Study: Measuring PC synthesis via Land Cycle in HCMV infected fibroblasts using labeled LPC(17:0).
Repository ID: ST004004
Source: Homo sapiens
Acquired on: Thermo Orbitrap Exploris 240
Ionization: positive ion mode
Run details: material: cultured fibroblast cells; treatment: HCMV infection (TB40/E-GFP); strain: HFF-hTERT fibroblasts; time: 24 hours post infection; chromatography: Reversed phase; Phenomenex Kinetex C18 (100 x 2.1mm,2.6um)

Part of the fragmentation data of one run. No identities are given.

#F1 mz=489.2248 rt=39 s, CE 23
489.2250 [100.0] / 228.9635 [8.0] / 88.9783 [6.6] / 223.8636 [5.1] / 192.8986 [4.9]

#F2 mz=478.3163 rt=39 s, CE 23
228.9660 [100.0] / 110.1077 [62.8] / 142.8147 [62.3] / 288.0866 [55.9]

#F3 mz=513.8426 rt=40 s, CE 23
202.0894 [100.0] / 337.3585 [61.7] / 437.5364 [56.0] / 271.1970 [53.5] / 85.9559 [52.2] / 147.1782 [48.8] / 433.6527 [47.9] / 414.2075 [46.0] / 121.8814 [41.8]

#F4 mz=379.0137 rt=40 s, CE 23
228.9648 [100.0] / 346.0055 [77.1] / 165.1241 [67.2] / 65.9257 [61.8] / 241.7472 [61.3] / 84.1150 [61.0] / 76.0641 [60.9]

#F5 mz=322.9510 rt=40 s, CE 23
202.0894 [100.0] / 200.6731 [59.5] / 57.6078 [53.3] / 162.5234 [51.8] / 50.2773 [48.4] / 51.6443 [44.7] / 265.4196 [44.6] / 154.9892 [44.5] / 60.5206 [44.3] / 63.7706 [43.3] / 61.3868 [42.0] / 53.7157 [40.6] / 56.5560 [40.4]

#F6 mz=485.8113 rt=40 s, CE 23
202.0894 [100.0] / 312.0534 [55.4] / 87.1218 [50.6] / 270.9195 [44.8] / 218.1208 [44.6]

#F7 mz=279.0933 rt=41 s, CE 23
279.0930 [100.0] / 202.0893 [13.9] / 64.0213 [7.4] / 182.0832 [6.8]

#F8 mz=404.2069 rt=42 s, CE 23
228.9691 [100.0] / 349.7622 [73.1] / 78.9185 [65.3] / 65.9498 [57.5]

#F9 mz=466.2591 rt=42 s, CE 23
202.0893 [100.0] / 190.1147 [53.6] / 78.0808 [51.5] / 242.3030 [47.9] / 228.2689 [47.0] / 96.1135 [45.6]

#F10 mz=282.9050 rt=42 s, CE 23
228.9637 [100.0] / 276.2378 [67.4] / 55.9937 [66.8] / 59.9926 [63.9]

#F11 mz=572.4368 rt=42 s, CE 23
133.0865 [100.0] / 229.8012 [96.0] / 534.9282 [94.4] / 495.8088 [80.4] / 84.0994 [79.2]

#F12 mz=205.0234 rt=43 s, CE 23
205.0233 [100.0] / 199.0795 [9.0] / 189.2390 [7.6] / 88.9782 [7.4] / 121.8497 [7.2] / 72.8821 [7.0]

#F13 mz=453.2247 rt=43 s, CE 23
453.2250 [100.0] / 202.0894 [74.3] / 228.9616 [57.7] / 400.3960 [40.8] / 115.8869 [38.2] / 78.0770 [36.6] / 291.1392 [36.1]

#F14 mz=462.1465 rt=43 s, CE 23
126.9835 [100.0] / 412.4998 [88.2] / 50.0681 [85.3] / 152.1334 [73.7]

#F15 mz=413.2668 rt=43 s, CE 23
413.2662 [100.0] / 228.9586 [47.4] / 228.9741 [30.7] / 175.8430 [19.4] / 303.2077 [15.9] / 88.9782 [13.9] / 131.1065 [13.6] / 93.1048 [12.4] / 94.9709 [11.6]

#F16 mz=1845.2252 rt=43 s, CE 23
202.0892 [100.0] / 228.9662 [73.3] / 672.3149 [71.6] / 252.7245 [58.3] / 999.1876 [56.2] / 1438.6018 [55.2] / 335.7355 [54.6] / 160.3682 [54.4] / 156.2672 [54.1] / 810.5902 [51.6] / 275.6083 [51.0] / 240.6563 [50.5] / 302.5087 [49.6]

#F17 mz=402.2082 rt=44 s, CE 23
228.9718 [100.0] / 228.9561 [45.9] / 398.3331 [23.2] / 109.4288 [22.9] / 108.6964 [22.7] / 138.5475 [22.3] / 112.4626 [22.1] / 66.5581 [21.7] / 198.5091 [20.2] / 108.7011 [19.9] / 66.4334 [19.9]

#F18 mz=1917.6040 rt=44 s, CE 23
202.0894 [100.0] / 814.3892 [55.6] / 464.7035 [49.9] / 358.7360 [49.2] / 1094.2803 [48.6] / 1349.8032 [48.0] / 587.6796 [46.2] / 193.8255 [45.9] / 290.0069 [44.6]

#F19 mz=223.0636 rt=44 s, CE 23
223.0634 [100.0] / 202.0894 [27.1] / 181.8662 [12.0]

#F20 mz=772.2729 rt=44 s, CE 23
202.0894 [100.0] / 524.1008 [55.8] / 264.7856 [53.3] / 491.9938 [44.7]

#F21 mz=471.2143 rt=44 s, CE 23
471.2127 [100.0] / 340.8627 [15.6] / 375.2002 [14.3] / 377.0916 [13.8] / 315.7240 [13.3] / 95.9795 [12.6] / 135.9398 [12.4] / 291.0975 [12.4] / 182.8365 [11.7]

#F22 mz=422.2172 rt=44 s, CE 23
203.2173 [100.0] / 334.2732 [98.6] / 200.9647 [90.2] / 207.0246 [90.0] / 409.9805 [85.6] / 124.0048 [83.3]

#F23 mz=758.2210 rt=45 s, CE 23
299.0614 [100.0] / 429.0891 [68.2] / 503.1069 [58.7] / 415.0361 [50.4] / 355.0695 [39.1] / 281.0512 [35.3] / 359.0284 [34.2] / 239.0951 [21.0] / 221.0844 [12.8] / 225.0427 [11.1] / 228.9665 [10.7] / 295.1037 [10.0] / 341.0182 [8.3] / 149.0448 [7.2] / 299.0815 [7.0] / 531.9268 [6.1] / 726.4441 [6.1] / 499.3322 [5.5] / 381.8622 [5.3] / 164.2145 [5.0] / 242.8231 [4.7]

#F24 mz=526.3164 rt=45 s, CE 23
466.1129 [100.0] / 103.3261 [96.2] / 386.8599 [94.5] / 86.5156 [92.9] / 151.3065 [92.3] / 76.8629 [88.3] / 117.3138 [87.6] / 79.8095 [85.8] / 380.2899 [83.0] / 365.4746 [81.6] / 64.1688 [79.7] / 72.4449 [77.2] / 62.3338 [75.7] / 76.6678 [73.6] / 71.7827 [70.7]

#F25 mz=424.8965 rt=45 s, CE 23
202.0774 [100.0] / 203.0814 [20.6] / 142.1413 [18.0] / 80.0270 [17.5] / 267.2599 [17.4] / 216.1441 [17.1] / 304.2142 [16.5] / 315.6849 [15.8]

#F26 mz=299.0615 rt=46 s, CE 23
202.0781 [100.0] / 299.0625 [28.1] / 225.1273 [19.8] / 160.0330 [16.5] / 72.0523 [15.8] / 203.0840 [15.6] / 103.0664 [14.4]

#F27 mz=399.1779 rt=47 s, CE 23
399.1780 [100.0] / 202.0781 [15.4] / 101.1346 [3.1] / 159.1975 [2.9] / 284.2885 [2.7] / 51.0767 [2.5] / 81.0230 [2.4] / 56.9012 [2.4] / 103.9747 [2.3]

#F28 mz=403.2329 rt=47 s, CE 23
202.0778 [100.0] / 205.0240 [18.2] / 379.4391 [16.5] / 67.9928 [15.6] / 215.8562 [15.4] / 70.0460 [14.4] / 146.0974 [14.2] / 77.0224 [12.7]

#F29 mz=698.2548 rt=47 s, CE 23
202.0775 [100.0] / 295.1025 [23.3] / 368.4314 [20.6] / 88.9782 [18.1] / 102.1004 [17.6] / 287.2302 [17.1] / 145.0390 [16.9] / 203.0854 [16.7] / 336.7466 [16.0]

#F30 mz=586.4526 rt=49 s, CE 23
85.7973 [100.0] / 363.9226 [98.8] / 557.6459 [96.3] / 90.1730 [96.2] / 69.4076 [92.6] / 100.5746 [91.3] / 69.8128 [91.2] / 81.2391 [83.4]
